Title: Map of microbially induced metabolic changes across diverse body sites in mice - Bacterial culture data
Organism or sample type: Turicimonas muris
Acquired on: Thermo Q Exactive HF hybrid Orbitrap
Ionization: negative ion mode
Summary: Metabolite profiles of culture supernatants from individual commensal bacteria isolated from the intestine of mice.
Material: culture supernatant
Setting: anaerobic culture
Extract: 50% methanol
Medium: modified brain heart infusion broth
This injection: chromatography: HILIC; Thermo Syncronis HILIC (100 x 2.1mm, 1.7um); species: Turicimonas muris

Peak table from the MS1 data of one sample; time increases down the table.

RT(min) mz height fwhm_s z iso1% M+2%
8.76 188.941 3.2e4 4 - - -
8.76 180.930 2.3e4 6 - - -
8.76 203.103 2.2e4 3 - - -
8.76 260.124 2.2e4 4 - - -
8.76 145.014 2.2e4 6 - - -
8.76 237.896 2.1e4 4 - - -
8.76 241.891 2.0e4 6 - - -
8.76 382.074 1.9e4 4 - - -
8.76 185.946 1.7e4 4 - - -
8.76 395.239 1.7e4 4 - - -
8.76 179.884 1.4e4 3 - - -
8.76 386.276 1.4e4 4 - - -
8.76 314.904 1.3e4 3 - - -
8.76 390.868 1.2e4 4 - - -
8.76 119.975 1.1e4 7 - - -
8.76 186.933 1.1e4 5 - - -
8.76 157.931 1.1e4 4 - - -
8.76 180.899 1.0e4 3 - - -
8.77 112.040 7.7e4 6 1 5 -
8.77 216.853 3.9e4 5 - - -
8.77 159.029 2.1e4 7 - - -
8.77 402.198 1.9e4 4 - - -
8.77 224.881 1.7e4 4 - - -
8.77 251.876 1.6e4 4 - - -
8.77 133.014 1.4e4 6 - - -
8.77 186.964 1.2e4 4 - - -
8.77 288.107 1.1e4 9 - - -
8.77 129.019 1.1e4 8 - - -
8.77 306.967 1.1e4 4 - - -
8.77 217.853 1.0e4 4 - - -
8.79 61.988 9.3e4 7 - - -
8.79 165.018 7.5e4 7 1 9 -
8.79 161.045 7.2e4 10 1 6 -
8.79 208.916 7.0e4 4 - - -
8.79 251.912 6.1e4 6 - - -
8.79 278.897 3.1e4 4 - - -
8.79 504.145 2.4e4 4 1 29 -
8.79 215.066 2.1e4 7 - - -
8.79 149.045 1.9e4 6 - - -
8.79 403.134 1.9e4 7 1 17 -
8.79 550.189 1.6e4 4 - - -
8.79 101.024 1.4e4 7 - - -
8.79 180.921 1.1e4 4 - - -
8.80 275.124 7.0e4 2 - - -
8.80 178.948 6.6e4 7 - - -
8.80 296.064 5.2e4 8 1 9 33
8.80 242.942 3.9e4 9 - - -
8.80 304.912 3.8e4 5 - - -
8.80 114.934 3.6e4 41 - - -
8.80 96.987 3.3e4 3 - - -
8.80 531.192 2.1e4 6 1 19 -
8.80 164.926 2.1e4 5 - - -
8.80 515.317 1.9e4 3 - - -
8.80 195.905 1.4e4 7 - - -
8.80 248.908 1.2e4 5 - - -
8.81 117.928 9.0e4 70 - - -
8.81 171.910 7.5e4 11 - - -
8.81 229.951 1.1e4 30 - - -
8.82 282.156 6.4e4 3 - - -
8.82 174.998 1.5e4 8 - - -
8.85 273.192 2.3e4 2 - - -
8.85 301.198 1.4e4 3 - - -
8.85 398.250 1.3e4 2 - - -
8.86 176.959 1.8e4 3 - - -
8.86 146.927 1.1e4 5 - - -
8.89 132.867 5.9e4 14 - - -
8.89 134.865 2.6e4 12 - - -
8.89 100.914 1.7e4 4 - - -
8.89 273.977 1.5e4 21 - - -
8.89 115.897 1.4e4 5 - - -
8.89 530.292 1.4e4 2 - - -
8.90 97.931 2.1e4 6 - - -
8.90 245.946 1.5e4 35 - - -
8.91 145.931 4.0e4 41 - - -
8.91 100.952 2.1e4 6 - - -
8.92 134.864 3.9e4 14 - - -
8.92 100.914 2.1e4 3 - - -
8.92 172.946 1.7e4 17 - - -
8.94 243.967 8.4e4 23 1 6 -
8.94 100.926 5.4e4 8 - - -
8.94 188.949 2.4e4 17 - - -
8.94 173.962 1.3e4 19 - - -
8.95 157.967 1.8e4 35 - - -
8.95 202.957 1.3e4 21 1 12 -
8.96 100.926 5.3e4 5 - - -
8.96 331.106 2.6e4 8 - - -
8.96 100.914 2.2e4 7 - - -
8.96 115.897 1.8e4 8 - - -
8.97 101.941 2.4e4 9 - - -
8.97 160.935 1.7e4 97 - - -
8.99 61.988 1.3e4 34 - - -
9.03 117.924 2.3e4 36 - - -
9.04 144.891 1.1e4 35 - - -
9.06 183.933 6.6e4 48 - - -
9.06 102.937 2.1e4 60 - - -
9.08 286.094 1.2e4 71 - - -
9.09 97.931 3.1e4 13 - - -
9.09 115.943 1.9e4 17 - - -
9.10 102.932 9.4e4 76 - - -
9.10 100.926 6.2e4 8 - - -
9.10 100.952 2.0e4 5 - - -
9.10 146.927 1.9e4 20 - - -
9.10 83.930 1.3e4 20 - - -
9.11 132.867 6.7e4 3 - - -
9.11 134.864 3.9e4 4 - - -
9.11 136.862 1.6e4 12 - - -
9.13 116.035 3.2e4 12 - - -
9.13 101.941 2.7e4 9 - - -
9.14 117.919 8.8e4 53 - - -
9.14 115.944 1.8e4 13 - - -
9.18 101.941 2.7e4 3 - - -
9.19 114.934 3.4e4 9 - - -
9.19 119.924 1.6e4 24 - - -
9.20 100.926 5.7e4 5 - - -
9.20 100.914 2.2e4 7 - - -
9.20 83.930 1.2e4 3 - - -
9.22 561.156 2.1e4 9 - - -
9.24 83.930 1.4e4 4 - - -
9.28 146.921 5.9e4 89 - - -
9.29 158.900 1.3e4 24 - - -
9.30 100.926 5.5e4 4 1 10 -
9.30 97.931 2.9e4 17 - - -
9.33 100.926 6.0e4 6 1 9 -
9.33 192.928 4.5e4 72 - - -
9.33 331.106 2.5e4 7 - - -
9.33 155.873 1.3e4 49 - - -
9.37 100.952 2.2e4 13 - - -
9.37 83.930 1.4e4 21 - - -
9.37 144.955 1.1e4 29 - - -
9.38 114.934 3.5e4 27 - - -
9.42 100.926 5.8e4 9 - - -
9.42 145.926 2.1e4 83 - - -
9.43 100.952 2.0e4 6 - - -
9.43 144.955 1.1e4 20 - - -
9.46 97.931 2.7e4 9 - - -
9.46 158.900 1.3e4 23 - - -
9.49 189.920 2.7e4 94 - - -
9.51 328.808 3.4e4 74 - - -
9.51 117.924 2.1e4 18 - - -
9.51 174.925 1.3e4 95 - - -
9.52 129.936 3.1e4 110 - - -
9.52 179.055 2.8e4 11 - - -
9.56 142.928 9.9e4 67 - - -
9.56 100.926 5.6e4 10 - - -
9.56 116.035 3.2e4 25 - - -
9.56 331.106 1.9e4 11 - - -
9.56 144.890 1.0e4 30 - - -
9.58 100.926 5.5e4 5 - - -
9.58 101.941 3.0e4 30 - - -
9.59 331.106 2.1e4 26 - - -
9.59 144.066 1.6e4 215 - - -
9.62 97.931 2.4e4 23 - - -
9.62 146.927 1.8e4 5 - - -
9.62 352.852 1.2e4 81 - - -
9.63 136.892 1.5e4 97 - - -
9.66 224.802 2.0e4 71 - - -
9.66 119.924 1.3e4 44 - - -
9.67 115.897 1.6e4 25 - - -
9.68 100.926 5.3e4 3 - - -
9.68 84.938 1.0e4 36 - - -
9.70 161.045 2.2e4 28 - - -
9.70 117.055 1.1e4 113 - - -
9.71 100.926 5.3e4 8 - - -
9.71 146.927 1.6e4 8 - - -
9.72 101.941 2.4e4 5 - - -
9.72 115.943 1.5e4 17 - - -
9.72 179.055 1.3e4 8 - - -
9.75 117.918 6.9e4 14 - - -
9.75 137.891 2.1e4 92 - - -
9.76 100.926 4.5e4 5 - - -
9.76 312.835 4.2e4 76 1 24 -
9.80 117.924 1.8e4 4 - - -
9.81 100.926 4.5e4 3 - - -
9.81 101.941 2.1e4 14 - - -
9.81 145.931 1.7e4 8 - - -
9.83 121.904 1.5e4 101 - - -
9.83 179.891 1.3e4 80 - - -
9.85 100.926 4.6e4 5 - - -
9.85 116.035 3.6e4 24 - - -
9.85 128.928 3.3e4 62 - - -
9.85 114.933 2.6e4 9 - - -
9.85 132.867 2.6e4 38 - - -
9.85 83.930 1.2e4 24 - - -
9.86 125.873 1.3e4 24 - - -
9.86 179.055 1.2e4 7 - - -
9.90 117.928 5.4e4 8 - - -
9.90 100.926 3.7e4 2 - - -
9.91 195.050 1.5e4 46 - - -
9.92 100.926 4.6e4 8 - - -
9.94 96.969 2.9e4 7 - - -
9.95 207.836 4.4e4 20 - - -
9.97 117.918 5.5e4 25 - - -
9.97 114.933 2.4e4 12 - - -
9.97 97.931 1.9e4 5 - - -
9.97 145.931 1.5e4 13 - - -
9.99 142.928 6.6e4 47 - - -
10.01 117.928 4.8e4 24 - - -
10.01 118.926 1.1e4 19 - - -
10.02 100.926 3.3e4 5 - - -
10.04 331.106 1.4e4 5 - - -
